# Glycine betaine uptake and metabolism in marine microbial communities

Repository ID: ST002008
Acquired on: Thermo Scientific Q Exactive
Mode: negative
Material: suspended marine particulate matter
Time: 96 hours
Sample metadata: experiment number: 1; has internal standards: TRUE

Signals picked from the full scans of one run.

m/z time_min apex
109.040 2.65 1.1e6
132.056 2.65 8.1e5
115.075 2.66 5.6e6
170.082 2.66 9.1e5
60.983 2.68 1.2e6
91.021 2.69 4.8e6
451.329 2.69 2.3e6
514.325 2.69 1.2e6
131.070 2.69 1.0e6
513.330 2.69 7.5e5
60.870 2.69 6.8e5
225.161 2.71 4.1e7
104.016 2.71 1.5e6
237.124 2.71 1.3e6
132.056 2.71 9.2e5
173.118 2.71 8.7e5
167.087 2.71 8.1e5
209.045 2.72 8.3e5
357.062 2.74 8.6e5
60.983 2.75 1.3e6
106.040 2.77 5.6e6
116.927 2.80 3.0e6
106.040 2.90 4.1e6
107.035 2.90 1.2e6
132.056 2.90 7.6e5
109.040 2.92 9.0e5
124.990 2.92 7.9e5
60.983 2.97 1.3e6
337.906 2.98 1.1e6
60.983 3.03 1.3e6
60.008 3.04 2.4e6
61.000 3.06 1.6e6
60.982 3.08 8.7e5
166.054 3.26 9.7e5
107.035 3.26 8.3e5
60.870 3.31 7.0e5
60.983 3.37 1.2e6
60.983 3.44 1.4e6
129.060 3.45 3.8e6
60.982 3.58 7.7e5
61.987 3.64 2.4e6
60.008 3.64 2.0e6
75.008 3.64 1.4e6
60.983 3.66 1.2e6
60.870 3.69 6.9e5
60.008 3.75 1.8e6
61.114 3.75 7.8e5
60.870 3.75 7.8e5
110.975 3.78 7.1e5
60.983 3.85 1.2e6
116.927 3.86 1.6e6
61.000 3.88 1.5e6
106.040 3.96 4.9e6
83.024 3.96 1.7e6
109.040 3.96 1.1e6
60.870 4.00 7.7e5
60.870 4.10 7.7e5
60.008 4.11 1.7e6
106.040 4.16 5.9e6
115.025 4.16 2.2e6
107.035 4.16 1.6e6
132.056 4.16 9.8e5
109.040 4.16 8.6e5
60.870 4.21 7.3e5
62.996 4.22 7.6e6
115.026 4.22 3.7e6
116.927 4.25 1.9e6
114.019 4.25 1.9e6
61.995 4.27 1.0e7
60.008 4.27 1.8e6
60.983 4.27 1.4e6
107.035 4.30 1.7e6
132.056 4.30 9.2e5
60.983 4.33 1.4e6
126.904 4.35 1.1e6
60.988 4.41 7.0e6
60.983 4.44 1.3e6
126.904 4.46 4.1e6
61.987 4.46 3.2e6
61.001 4.49 1.2e6
61.000 4.54 1.4e6
60.870 4.55 7.7e5
209.949 4.64 1.8e6
106.040 4.66 4.9e6
107.035 4.66 1.5e6
132.056 4.66 7.3e5
61.987 4.68 2.0e7
249.977 4.69 6.8e5
60.983 4.72 1.4e6
60.870 4.72 8.3e5
146.965 4.74 1.2e6
248.973 4.80 2.9e7
60.983 4.83 1.5e6
107.035 4.93 1.0e6
60.994 4.94 2.1e7
61.114 4.97 8.8e5
83.024 5.01 1.4e6
109.040 5.01 8.7e5
61.000 5.10 1.4e6
106.040 5.18 5.7e6
107.035 5.18 1.4e6
132.056 5.18 1.1e6
91.029 5.18 8.3e5
60.996 5.21 7.1e6
60.983 5.21 1.3e6
60.870 5.24 7.3e5
136.040 5.29 1.3e6
134.046 5.35 8.2e5
71.013 5.35 8.0e5
179.087 5.38 2.5e6
60.983 5.41 1.4e6
61.001 5.43 9.8e5
60.870 5.46 8.8e5
136.040 5.50 4.3e6
116.927 5.55 1.4e6
60.983 5.59 1.3e6
60.988 5.64 6.6e6
107.035 5.66 1.6e6
132.056 5.66 1.1e6
60.870 5.67 8.1e5
91.029 5.67 7.3e5
106.040 5.69 6.9e6
83.024 5.69 1.8e6
61.000 5.69 1.4e6
109.040 5.69 1.2e6
65.013 5.69 8.9e5
82.040 5.69 8.6e5
94.980 5.73 2.9e6
60.870 5.83 7.6e5
183.974 5.87 8.4e5
172.007 5.87 7.6e5
60.008 5.92 1.8e6
106.040 6.10 4.5e6
107.035 6.10 1.2e6
109.040 6.10 8.9e5
60.983 6.12 1.5e6
61.000 6.21 1.3e6
83.024 6.22 1.6e6
109.040 6.22 1.0e6
60.870 6.33 7.7e5
60.983 6.35 1.1e6
89.023 6.39 1.3e6
106.040 6.41 6.7e6
107.035 6.41 1.6e6
82.040 6.41 7.5e5
145.051 6.41 6.8e5
60.983 6.46 1.2e6
60.870 6.46 6.9e5
106.040 6.54 1.3e7
83.024 6.54 3.0e6
107.035 6.54 3.0e6
109.040 6.54 2.3e6
132.056 6.54 1.8e6
82.040 6.54 1.6e6
91.029 6.54 1.5e6
145.051 6.54 1.2e6
65.013 6.54 1.1e6
92.024 6.54 8.5e5
120.056 6.54 7.1e5
136.051 6.54 7.1e5
123.055 6.54 6.9e5
116.927 6.62 1.0e6
82.040 6.65 8.9e5
132.056 6.65 8.9e5
60.983 6.67 1.2e6
75.008 6.79 1.3e6
60.996 6.89 6.8e6
116.927 6.90 1.1e6
61.001 6.93 1.4e6
60.870 6.95 8.0e5
106.040 6.98 5.5e6
107.035 6.98 1.4e6
132.056 6.98 9.9e5
109.040 6.98 7.7e5
61.114 7.04 8.4e5
60.870 7.04 7.6e5
60.983 7.11 1.2e6
106.040 7.14 8.0e6
107.035 7.14 2.6e6
132.056 7.14 1.8e6
91.029 7.14 9.7e5
145.051 7.14 9.4e5
120.056 7.14 8.3e5
130.040 7.14 7.6e5
105.045 7.14 7.3e5
60.008 7.17 2.2e6
61.001 7.17 1.4e6
61.001 7.22 1.1e6
272.972 7.25 7.9e5
124.990 7.33 1.7e7
60.983 7.33 1.3e6
107.035 7.37 2.6e6
83.024 7.37 2.1e6
145.051 7.37 1.1e6
126.986 7.37 8.2e5
92.024 7.37 7.1e5
109.040 7.42 1.6e6
60.983 7.44 1.1e6
60.870 7.44 7.1e5
61.987 7.48 2.3e6
